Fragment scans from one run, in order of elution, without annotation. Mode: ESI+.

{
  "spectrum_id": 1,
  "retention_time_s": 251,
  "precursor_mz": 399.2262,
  "peak_mz": [119.0823,137.1260,183.0978,203.1234,219.0092,225.1157,225.1575,227.1298,243.0538,251.1566,252.1354,253.8638,254.0541,268.0181,284.0840,289.2057,311.0940,319.1562,337.9057,337.9569,338.9308,339.9224,343.1023,354.2548,367.1895,379.0764,397.2299,397.2775],
  "relInt": [727,764,1000,837,564,546,764,491,546,982,727,782,764,564,855,673,636,1000,546,673,618,927,872,945,546,600,673,691]
}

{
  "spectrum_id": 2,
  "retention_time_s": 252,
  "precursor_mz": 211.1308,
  "peak_mz": [110.9764,111.0833,119.0867,130.9989,137.0631,140.9583,152.0779,179.1125,180.0327,193.1232,193.1454,195.1448,209.0865,209.1210,211.1284],
  "relInt": [306,178,206,56,256,200,106,228,233,194,261,150,228,167,1000]
}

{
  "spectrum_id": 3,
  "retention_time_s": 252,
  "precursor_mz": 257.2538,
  "peak_mz": [103.0692,137.1470,145.1190,163.0728,172.8318,191.9799,201.2529,209.7864,212.1974,213.2105,215.0540,215.2116,222.9263,223.1671,239.0555,239.1416,255.1499,255.1880],
  "relInt": [600,500,767,800,950,583,784,716,700,1000,533,767,634,1000,617,617,716,767]
}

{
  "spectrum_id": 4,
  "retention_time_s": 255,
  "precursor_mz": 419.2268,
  "peak_mz": [103.0552,111.0792,120.0792,126.1047,126.9958,137.0189,157.0851,162.1035,178.0276,180.0782,201.0893,211.1349,213.1081,215.1125,227.0701,227.1353,228.1391,229.1412,231.1241,245.1378,249.1298,261.1585,286.1309,305.1657,315.1585,362.0822,401.2138,401.2616],
  "relInt": [286,275,199,316,224,311,235,199,265,230,240,255,235,322,209,224,240,265,1000,663,204,230,271,291,271,240,388,214]
}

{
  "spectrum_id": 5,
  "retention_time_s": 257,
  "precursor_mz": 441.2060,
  "peak_mz": [77.0222,109.1017,111.0436,129.0545,141.0908,149.0948,160.0826,165.9678,175.1344,183.9731,281.1333,313.2816,381.2849,384.9194,385.6812,395.1980,409.2357,417.9215,421.2523,425.2986,426.3065,427.2249,438.1834,438.2334,439.0754,439.1931,439.3423,441.2084],
  "relInt": [100,147,142,106,128,153,106,108,131,114,133,122,97,111,114,103,117,100,97,133,103,108,122,122,133,100,156,1000]
}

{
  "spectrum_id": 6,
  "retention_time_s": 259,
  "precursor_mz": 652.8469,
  "peak_mz": [135.0804,160.9978,219.0357,261.1035,269.1405,297.1766,311.3046,333.1990,335.2475,337.0996,337.1980,337.9192,338.9176,339.9235,365.1710,450.0186,455.1588,472.2756,495.3887,503.1890,534.4333,544.3110,556.6948,607.3385,608.2217,641.9961,644.7424,646.2947],
  "relInt": [348,452,391,652,374,452,348,383,383,356,339,835,600,1000,435,478,374,374,487,478,383,469,487,409,374,409,365,339]
}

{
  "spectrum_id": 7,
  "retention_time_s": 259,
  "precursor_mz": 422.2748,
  "peak_mz": [107.0840,120.0812,121.0384,124.9896,138.1206,151.0720,177.1097,217.1517,232.9982,233.1623,245.1355,246.1437,263.1659,304.9464,313.2030,338.1106,341.1439,354.2286,369.2362,387.2399,388.2340,389.2581,401.2214,402.2175,403.2222,404.1899,419.2240,420.3495],
  "relInt": [464,436,327,345,373,509,491,509,373,409,427,618,400,327,354,336,536,436,336,1000,709,446,700,409,345,391,427,600]
}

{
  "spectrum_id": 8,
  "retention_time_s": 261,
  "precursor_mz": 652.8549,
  "peak_mz": [162.0727,179.0643,203.0722,214.7678,223.1073,233.1773,261.1135,296.8368,307.1292,324.1783,336.1516,337.1136,337.9194,338.1396,339.9193,352.9185,355.9234,368.0402,370.0283,375.2032,417.9125,506.2873,534.3087,537.3770,594.3467,633.1760,637.2339,650.4854],
  "relInt": [217,281,323,249,185,233,349,265,212,180,190,196,1000,185,323,201,243,291,222,196,307,196,238,185,238,212,217,190]
}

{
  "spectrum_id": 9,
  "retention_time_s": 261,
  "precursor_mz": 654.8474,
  "peak_mz": [105.1118,107.9094,177.0539,209.1092,211.0998,253.0873,261.1057,267.0869,270.8568,301.8469,319.1986,336.1078,337.9190,338.9181,339.2567,339.9200,355.9272,412.0782,415.2275,462.9105,477.1667,481.2315,515.2382,561.7067,587.3175,626.0147,651.3536,651.5162],
  "relInt": [233,285,212,223,280,192,238,223,212,197,280,207,1000,389,212,415,187,228,264,218,223,259,244,270,238,306,259,238]
}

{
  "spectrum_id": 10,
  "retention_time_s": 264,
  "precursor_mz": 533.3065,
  "peak_mz": [128.1352,204.9027,218.9206,245.1307,247.1603,309.1869,323.0754,331.1766,343.2051,365.8936,415.2598,423.0915,428.2530,431.2401,444.1980,468.9032,476.8970,479.2905,493.8522,495.8490,505.1726,515.1883,523.2243,530.3182,531.2490,531.3821,531.4922,533.3053],
  "relInt": [667,587,508,635,556,889,444,651,603,460,508,540,683,698,524,492,444,540,1000,571,619,571,667,444,540,524,524,603]
}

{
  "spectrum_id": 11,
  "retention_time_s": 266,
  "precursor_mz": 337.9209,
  "peak_mz": [123.1186,137.9873,176.0835,187.1461,193.0899,193.1259,193.1950,194.0119,202.1063,226.1201,230.8553,232.0938,260.1075,265.1844,267.9855,278.8982,279.9762,291.1144,292.9067,300.2241,303.1868,303.2290,310.2099,318.2004,321.2146,327.3647,335.1867,337.9185],
  "relInt": [616,449,564,526,423,385,564,551,539,462,397,641,513,385,462,577,359,449,449,526,423,359,372,372,359,410,654,1000]
}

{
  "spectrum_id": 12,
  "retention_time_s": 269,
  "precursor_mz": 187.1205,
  "peak_mz": [92.0550,118.8739,121.0341,126.1114,133.1352,137.0538,148.9586,163.1160,170.1214,171.1008,185.1125,187.1192],
  "relInt": [208,182,35,208,195,139,190,169,130,182,221,1000]
}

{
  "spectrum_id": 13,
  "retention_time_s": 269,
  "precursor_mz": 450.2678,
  "peak_mz": [124.9896,125.0942,127.1169,137.0957,160.9878,189.1073,195.0281,227.1302,233.1594,240.1923,245.1378,318.8578,337.9270,339.9018,339.9254,341.9082,391.3614,397.2200,405.1831,405.2151,413.2675,415.2281,416.2344,431.2491,433.2187,433.2560,448.2052,450.2647],
  "relInt": [193,197,142,168,182,193,139,854,182,153,1000,172,296,197,259,161,161,277,172,168,303,774,245,161,161,223,157,226]
}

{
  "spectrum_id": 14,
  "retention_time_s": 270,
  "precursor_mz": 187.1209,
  "peak_mz": [109.1016,125.0942,125.9215,126.9307,139.0028,139.0860,141.0954,143.9944,149.9782,163.1109,184.9744,187.1212],
  "relInt": [383,298,447,372,436,436,415,383,362,458,383,1000]
}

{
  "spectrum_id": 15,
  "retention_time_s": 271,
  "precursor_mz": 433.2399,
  "peak_mz": [105.0732,121.0998,125.0942,171.0962,192.0350,200.9368,207.0596,218.1501,227.0610,227.1247,229.1320,239.1355,245.1387,246.1378,262.1693,279.0912,291.1180,311.2872,313.2356,317.1294,332.2553,337.8912,346.0729,367.1020,371.1744,399.2159,415.2338,416.2385],
  "relInt": [471,386,790,378,328,370,412,302,244,386,328,445,639,344,571,277,260,328,286,412,302,269,706,328,420,336,1000,302]
}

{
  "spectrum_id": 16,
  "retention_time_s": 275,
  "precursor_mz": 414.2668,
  "peak_mz": [151.0430,157.0503,159.0394,161.0108,177.1604,186.0753,205.1998,210.1905,221.1355,238.0415,245.0941,249.1552,264.9582,275.0764,277.9922,301.1256,309.1354,314.1562,314.2542,315.0952,329.2119,343.1841,352.1572,359.2251,380.2483,397.1752,411.2395,412.2411],
  "relInt": [521,592,564,662,690,592,437,409,564,521,451,662,789,437,507,535,718,1000,507,578,197,380,296,324,409,409,718,507]
}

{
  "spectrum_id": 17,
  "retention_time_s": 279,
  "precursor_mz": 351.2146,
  "peak_mz": [175.0578,182.0895,204.9658,211.0828,221.1145,244.9162,266.0929,293.0978,305.1761,306.2513,308.0093,309.1490,333.1811,335.2186,336.1448,340.2294,347.8821,349.1788,349.2046,349.2421,349.2682,351.2160],
  "relInt": [243,212,49,128,173,195,274,133,173,164,106,248,226,89,133,190,177,133,451,146,119,1000]
}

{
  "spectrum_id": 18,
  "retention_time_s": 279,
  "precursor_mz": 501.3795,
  "peak_mz": [100.0209,122.1512,181.0462,226.9531,233.1652,233.1960,245.1374,249.0669,249.1517,259.1329,261.1070,273.1024,291.2245,310.2628,311.8705,340.1266,380.8457,390.2284,394.9605,397.2699,423.0063,428.1344,429.1728,446.1347,483.3569,499.2639,499.6553,501.3857],
  "relInt": [590,853,524,688,574,656,590,443,803,606,541,836,639,869,492,541,492,656,524,754,1000,738,524,541,738,459,688,705]
}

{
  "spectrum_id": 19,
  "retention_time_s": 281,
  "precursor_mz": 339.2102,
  "peak_mz": [135.0552,135.1801,137.0027,148.0881,156.0815,209.0810,213.1992,218.8565,219.8262,251.1035,253.2368,260.1755,282.2827,292.9040,301.1324,305.1708,305.2633,323.2625,324.2867,333.2505,335.8716,337.1117,337.1458,337.2079,337.2810],
  "relInt": [367,544,267,500,367,533,411,433,400,489,433,422,433,344,444,645,311,444,189,556,67,1000,278,333,500]
}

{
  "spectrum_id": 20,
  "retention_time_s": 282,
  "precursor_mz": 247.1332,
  "peak_mz": [129.0655,136.0469,175.1133,187.1546,192.0767,193.1456,203.0740,206.0045,216.9380,230.2272],
  "relInt": [979,724,936,1000,894,851,745,724,872,1000]
}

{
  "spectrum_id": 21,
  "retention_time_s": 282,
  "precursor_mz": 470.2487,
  "peak_mz": [115.9326,141.0814,144.0638,180.0676,184.1419,220.9431,223.2150,250.1771,259.0531,286.2725,288.9187,317.8604,335.2153,348.8855,350.1617,399.1289,408.7449,415.2448,442.5021,459.1810,467.2915,468.3570,470.2446],
  "relInt": [263,326,368,379,579,326,295,305,347,411,242,358,453,274,253,253,484,263,305,368,432,337,1000]
}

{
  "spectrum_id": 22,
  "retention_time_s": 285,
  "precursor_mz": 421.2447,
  "peak_mz": [135.0804,148.9926,157.1198,179.1071,199.1351,213.1493,215.0802,238.1792,245.0282,292.1545,313.1967,345.2032,353.0983,363.1733,363.2188,382.1788,385.2588,397.1387,407.2045,419.1914,419.2597,421.2456],
  "relInt": [344,336,479,454,361,546,319,302,202,311,353,260,168,386,328,59,277,185,193,202,412,1000]
}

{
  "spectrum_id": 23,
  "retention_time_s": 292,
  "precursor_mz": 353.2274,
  "peak_mz": [110.0871,130.0712,137.0631,160.0170,167.1106,197.0707,225.1068,230.0125,239.1232,241.0753,255.0100,271.1029,275.9349,282.1652,293.0772,307.0110,309.1209,331.2149,333.1338,337.1964,337.2622,351.1858,351.2145,351.2899,353.2260],
  "relInt": [354,339,331,283,354,220,236,386,362,236,283,244,87,268,252,354,291,260,441,354,260,331,409,252,1000]
}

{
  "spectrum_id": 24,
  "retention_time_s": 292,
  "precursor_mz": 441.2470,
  "peak_mz": [103.9359,104.9773,128.0138,140.1419,145.1022,214.1094,243.2371,247.1013,252.8123,278.0382,309.1804,315.0240,327.2066,328.1649,332.2770,339.1069,359.0321,383.1913,395.1384,397.1983,402.3037,403.2703,407.2087,415.2240,417.1323,439.0334,439.2242,439.2321],
  "relInt": [207,333,469,351,378,225,180,315,324,288,261,207,234,288,342,270,441,378,243,189,288,324,450,243,432,333,1000,279]
}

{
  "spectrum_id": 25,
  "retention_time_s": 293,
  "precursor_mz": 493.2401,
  "peak_mz": [125.1010,146.9952,189.1775,196.0885,224.9726,230.1183,246.1450,250.1108,288.9252,300.1935,303.1663,307.1750,327.1959,339.2023,357.9997,377.3891,406.8716,407.8839,416.9455,424.1738,431.8612,447.2536,475.3173,477.2805,488.4061,491.2514,493.2362],
  "relInt": [358,212,311,271,258,278,212,66,252,258,298,212,93,172,225,33,185,86,318,212,185,285,199,199,172,238,1000]
}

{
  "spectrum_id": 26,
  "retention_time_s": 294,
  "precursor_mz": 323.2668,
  "peak_mz": [105.0548,130.0803,131.0285,131.0832,136.9280,147.9571,164.0323,195.2087,197.0148,230.1786,262.2132,263.2266,264.2293,265.2429,280.2395,281.1932,281.2800,285.2782,308.2362,309.1384,309.3659,321.1363,321.2132,321.2790,323.2679],
  "relInt": [128,133,63,131,99,114,97,85,121,77,668,97,85,82,102,82,65,104,111,29,73,128,116,46,1000]
}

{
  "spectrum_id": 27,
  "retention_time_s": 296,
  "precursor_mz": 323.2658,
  "peak_mz": [108.0419,122.0566,129.0495,135.0458,168.0278,178.1151,206.1500,209.1614,213.1001,245.0938,249.1579,254.2130,254.8289,257.9105,261.9213,262.0695,262.2164,263.2209,264.2294,280.2396,283.2629,285.2797,289.1789,296.1690,312.0744,321.2470,321.3041,323.2667],
  "relInt": [96,73,102,102,75,94,61,71,98,86,84,108,82,94,78,92,912,147,86,80,76,65,151,65,80,100,67,1000]
}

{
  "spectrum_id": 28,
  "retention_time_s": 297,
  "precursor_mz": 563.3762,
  "peak_mz": [101.0586,164.1854,166.8175,182.8934,233.0835,255.2072,262.7304,288.9150,312.9047,321.3683,323.2799,331.2114,342.1484,361.2871,391.3378,394.1027,397.2698,413.9152,414.7416,429.1315,474.5711,477.0631,511.2621,516.1971,521.2332,547.3058,561.3389,563.3755],
  "relInt": [80,67,91,67,99,69,76,102,89,80,89,87,67,69,71,69,108,80,67,86,87,91,91,71,86,74,117,1000]
}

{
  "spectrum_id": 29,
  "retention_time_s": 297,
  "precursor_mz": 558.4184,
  "peak_mz": [135.0088,159.0869,175.1335,217.0433,227.1240,233.1744,234.1695,241.1464,245.0751,251.1852,259.1201,277.1728,288.3300,291.2097,333.1738,354.9109,367.1898,373.1749,375.1614,381.2381,399.0848,414.8510,424.5222,499.2238,541.3021,541.3880,555.3577,558.4196],
  "relInt": [377,459,367,326,418,500,388,439,418,551,459,326,449,316,398,316,367,459,337,561,326,408,316,571,388,1000,326,408]
}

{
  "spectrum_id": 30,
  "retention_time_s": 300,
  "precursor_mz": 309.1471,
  "peak_mz": [107.0532,119.0476,122.0346,137.0608,147.0458,161.0509,162.0628,176.8900,183.0925,198.0722,204.1147,235.0718,245.1186,254.2129,255.2039,256.1045,260.1141,265.1133,268.9706,271.1357,277.1264,281.1565,291.2029,307.1400,307.1784,307.2143,307.2587,309.1508],
  "relInt": [370,364,292,325,292,227,266,286,240,377,201,234,331,201,318,299,318,318,266,331,214,273,279,234,234,286,208,1000]
}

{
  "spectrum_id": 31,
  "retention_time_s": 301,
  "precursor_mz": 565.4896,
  "peak_mz": [111.0121,179.0859,242.8214,250.2549,251.1884,253.0782,269.2122,289.1180,290.2155,294.2416,295.2411,296.2409,328.7096,338.2719,349.1863,368.1553,420.8232,434.8151,494.1805,506.1895,515.7947,522.3060,527.3580,538.7213,547.2732,548.2001,563.3688,565.4907],
  "relInt": [50,60,43,62,59,49,48,41,52,835,258,53,48,40,55,56,43,42,43,52,41,42,44,44,58,44,331,1000]
}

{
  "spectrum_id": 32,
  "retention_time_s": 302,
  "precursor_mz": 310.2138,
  "peak_mz": [123.0790,147.0435,165.1175,203.0214,213.1204,221.1825,226.0574,227.1750,229.8255,257.2620,283.1557,291.2233,300.8903,310.2136],
  "relInt": [500,151,430,291,419,442,349,419,256,174,651,547,58,1000]
}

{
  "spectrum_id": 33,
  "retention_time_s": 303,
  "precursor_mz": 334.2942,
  "peak_mz": [105.0754,149.9808,165.0844,167.9867,169.1573,170.9897,197.1855,198.9922,220.0357,228.2384,251.2422,259.8352,273.1059,273.1684,276.1567,279.2279,296.2274,298.2752,299.2794,300.8837,315.7985,316.2814,317.2862,318.2862,319.1212,332.1178,332.3123,334.2962],
  "relInt": [165,123,139,133,104,126,100,162,120,152,149,100,142,104,194,159,100,100,117,155,110,942,133,120,126,117,139,1000]
}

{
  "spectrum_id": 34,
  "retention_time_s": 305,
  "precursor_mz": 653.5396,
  "peak_mz": [127.0363,130.9262,134.9997,193.0931,193.7962,251.1571,261.2391,275.1622,309.1318,316.3080,335.2190,336.1452,338.2283,338.2672,340.2622,375.2466,409.2520,448.1173,449.3484,473.2718,475.2352,479.3267,522.2292,539.2764,608.1492,619.0692,651.3397,651.3713],
  "relInt": [233,289,272,228,261,272,233,311,256,233,200,206,200,1000,261,217,233,211,222,239,200,228,239,222,233,239,228,372]
}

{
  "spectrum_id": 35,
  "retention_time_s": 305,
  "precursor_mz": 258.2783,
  "peak_mz": [111.0814,134.9789,150.1344,158.9540,171.1746,179.1394,193.1954,197.0458,199.2197,209.9770,210.0202,211.1379,211.2102,238.2011,254.0831,258.2780],
  "relInt": [386,354,228,370,362,346,409,173,276,331,394,276,307,63,118,1000]
}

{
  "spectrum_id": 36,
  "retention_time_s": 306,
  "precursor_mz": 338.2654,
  "peak_mz": [121.1022,135.0090,160.9729,170.0698,197.0459,205.0459,205.1257,208.1497,269.1049,278.2280,295.2762,306.7745,316.8997,320.2174,335.2265,336.2065,336.3059,338.2659],
  "relInt": [89,186,99,75,75,85,78,68,129,75,64,42,125,89,75,108,115,1000]
}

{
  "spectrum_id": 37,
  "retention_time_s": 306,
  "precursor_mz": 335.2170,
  "peak_mz": [115.0835,121.0650,127.0117,131.0835,134.9674,171.0679,221.1918,225.0625,241.1499,261.1428,282.7645,294.2374,297.1259,298.2659,299.1706,301.9309,316.2887,317.6619,332.3112,333.1599,333.2107],
  "relInt": [321,605,457,617,395,741,173,333,580,629,358,136,506,494,543,284,407,235,506,519,1000]
}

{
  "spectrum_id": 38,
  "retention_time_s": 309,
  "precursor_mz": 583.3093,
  "peak_mz": [146.9930,159.0746,198.0978,272.2666,278.1483,301.1014,304.0094,310.2652,315.1553,327.9384,333.2143,335.1207,377.0494,447.8647,451.2449,469.2281,475.0533,485.0433,505.3533,509.0467,516.9941,526.1757,543.1381,563.3511,568.3933,570.2691,581.3234,583.3118],
  "relInt": [423,279,414,375,471,346,346,423,433,298,461,529,567,298,510,365,327,375,433,394,394,375,317,365,298,298,789,1000]
}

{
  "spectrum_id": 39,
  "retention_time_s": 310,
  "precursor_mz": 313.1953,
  "peak_mz": [81.9097,84.9620,132.0881,164.1525,182.0361,184.1339,185.1237,197.1857,215.0661,218.1564,223.1425,229.9315,230.1791,250.9618,259.7714,261.2233,275.1987,280.2758,293.2074,294.2170,295.0711,297.2117,298.2729,307.8108,311.1369,311.1826,311.2324,313.1967],
  "relInt": [456,658,595,583,607,228,709,557,532,380,633,266,494,329,646,658,658,1000,861,380,342,506,418,430,443,342,570,1000]
}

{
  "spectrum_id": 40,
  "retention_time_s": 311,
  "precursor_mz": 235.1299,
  "peak_mz": [95.8769,100.9888,139.0323,158.9968,177.0122,189.1258,193.1596,194.1179,232.8774],
  "relInt": [600,680,760,880,680,1000,820,660,400]
}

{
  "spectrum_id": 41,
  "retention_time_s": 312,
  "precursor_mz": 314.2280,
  "peak_mz": [159.9821,169.1160,173.0887,199.9425,206.0846,206.2361,206.8310,245.1596,245.1970,248.8286,251.1983,254.2547,256.1624,262.1247,268.2763,268.9795,275.1327,280.2675,298.2687,301.3606,312.2859],
  "relInt": [339,726,581,387,452,161,290,548,597,661,677,468,516,839,436,807,791,903,1000,532,661]
}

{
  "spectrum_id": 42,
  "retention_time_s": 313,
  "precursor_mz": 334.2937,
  "peak_mz": [111.1233,122.1028,125.9908,135.1036,151.0330,178.0726,180.9766,203.1094,205.0912,210.2249,221.1115,236.2299,252.2525,257.2302,265.9923,274.1856,283.1725,298.2784,313.2639,316.2830,316.9063,317.2857,318.0446,323.2585,328.6628,331.7659,332.2990,334.2956],
  "relInt": [129,136,126,88,95,146,126,201,122,126,58,71,112,102,65,58,150,133,187,374,116,187,122,173,201,167,99,1000]
}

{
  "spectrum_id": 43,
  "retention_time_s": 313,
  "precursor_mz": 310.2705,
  "peak_mz": [107.9633,110.0746,145.0616,148.0807,161.0813,164.9207,197.1406,199.1662,249.0135,249.1423,250.1391,262.1404,267.0288,267.8946,275.2049,293.1762,293.2092,299.1426,308.1211,308.2364,310.2687],
  "relInt": [130,160,100,199,234,195,165,65,113,130,199,104,78,134,130,130,203,255,186,169,1000]
}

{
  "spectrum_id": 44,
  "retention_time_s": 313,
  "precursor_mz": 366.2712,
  "peak_mz": [89.9438,110.0738,111.0750,147.0749,156.0788,157.0825,170.0747,195.1254,256.9047,265.0680,276.1566,280.8964,281.0966,286.0635,298.1143,308.6978,314.1699,315.1938,320.2633,333.2538,336.1631,348.1569,348.2543,354.0866,354.2289,364.2173,364.2857,366.2732],
  "relInt": [76,312,91,104,125,117,65,96,89,91,91,86,47,81,94,39,122,96,122,62,135,125,49,109,86,81,89,1000]
}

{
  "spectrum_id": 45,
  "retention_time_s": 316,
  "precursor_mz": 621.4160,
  "peak_mz": [100.0050,107.0883,278.2242,284.9839,287.1518,290.8397,292.1173,294.9372,295.9293,303.2287,304.2971,319.3876,337.1929,352.2912,367.2890,377.0141,378.3059,444.3540,447.3841,516.3057,521.6104,562.8922,577.7258,581.3672,617.6877,619.3524,619.4103,621.4213],
  "relInt": [103,115,81,70,109,143,85,94,126,100,83,111,64,66,85,94,77,83,66,113,66,109,79,73,75,66,73,1000]
}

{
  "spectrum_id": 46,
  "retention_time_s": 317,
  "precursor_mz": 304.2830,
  "peak_mz": [96.0854,120.8525,161.1294,191.1041,206.1272,208.1754,209.1557,217.1402,217.1989,237.9246,240.2758,245.1313,255.3186,256.1557,256.2640,261.1425,264.1325,267.2208,268.2651,270.2845,272.1462,284.1481,285.1790,286.0973,286.2677,289.2366,302.1519,304.2841],
  "relInt": [87,82,74,97,57,75,67,47,69,64,47,52,72,59,38,90,69,90,134,89,104,57,65,60,80,43,52,1000]
}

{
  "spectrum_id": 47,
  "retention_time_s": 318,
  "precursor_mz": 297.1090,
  "peak_mz": [98.0049,139.0603,142.1495,142.9360,149.0972,174.1427,180.9686,185.1234,195.1366,221.1204,223.1702,226.8842,232.2063,239.1264,239.2403,251.1254,253.1796,254.0798,257.2462,268.2563,273.1189,275.1432,277.2126,279.2262,281.1967,282.2757,295.1904,297.1113],
  "relInt": [141,157,137,192,118,200,180,220,161,129,141,177,188,184,133,196,169,169,137,188,145,220,204,220,122,125,133,1000]
}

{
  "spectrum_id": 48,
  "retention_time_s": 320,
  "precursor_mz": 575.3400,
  "peak_mz": [147.0145,153.1266,160.1002,162.9178,227.1260,262.0083,276.3219,285.1654,294.1414,300.9940,326.8756,335.1859,337.1308,369.2321,370.2434,387.2321,401.2467,405.2513,405.3435,415.2606,475.3129,507.7805,539.3217,541.3669,557.3340,558.3367,573.3094,573.5143],
  "relInt": [450,440,490,380,630,520,550,400,510,460,370,400,590,880,780,540,390,410,380,380,470,380,870,410,770,1000,480,700]
}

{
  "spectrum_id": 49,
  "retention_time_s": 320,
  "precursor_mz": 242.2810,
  "peak_mz": [107.0862,111.1149,122.9510,175.0367,187.1463,190.1615,206.1557,227.2110,240.2757],
  "relInt": [1000,595,355,570,570,494,532,848,519]
}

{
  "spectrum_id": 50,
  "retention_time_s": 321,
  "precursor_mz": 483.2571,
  "peak_mz": [107.0840,165.1302,171.1120,179.1071,181.1104,197.1153,228.0546,263.9122,272.2608,278.9016,294.2401,295.2207,317.1115,341.2431,352.2834,378.1276,422.9241,441.1082,455.4688,458.6728,462.7268,470.8667,477.7802,480.3155,481.2494,481.3192,481.4066,483.2519],
  "relInt": [114,123,129,30,174,123,150,120,120,147,84,102,108,78,111,117,144,102,105,36,84,108,117,75,54,108,33,1000]
}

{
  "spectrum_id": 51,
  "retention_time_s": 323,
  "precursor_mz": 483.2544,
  "peak_mz": [94.0862,107.0818,120.0811,125.0962,141.1282,157.0522,166.0904,250.1731,251.2004,253.1093,303.1171,306.2785,311.1321,317.8096,349.1111,371.1315,391.1205,405.3185,417.1396,431.3433,439.2244,450.1235,451.1459,451.3024,474.9560,480.3453,480.3759,483.2584],
  "relInt": [82,96,69,105,110,103,105,76,80,66,78,69,82,96,71,98,76,73,78,73,78,73,85,73,66,64,114,1000]
}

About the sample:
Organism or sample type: Homo sapiens
Acquired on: maXis
Preparation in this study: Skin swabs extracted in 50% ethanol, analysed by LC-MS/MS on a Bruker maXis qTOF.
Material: facial skin swab
Time: day 1
Title: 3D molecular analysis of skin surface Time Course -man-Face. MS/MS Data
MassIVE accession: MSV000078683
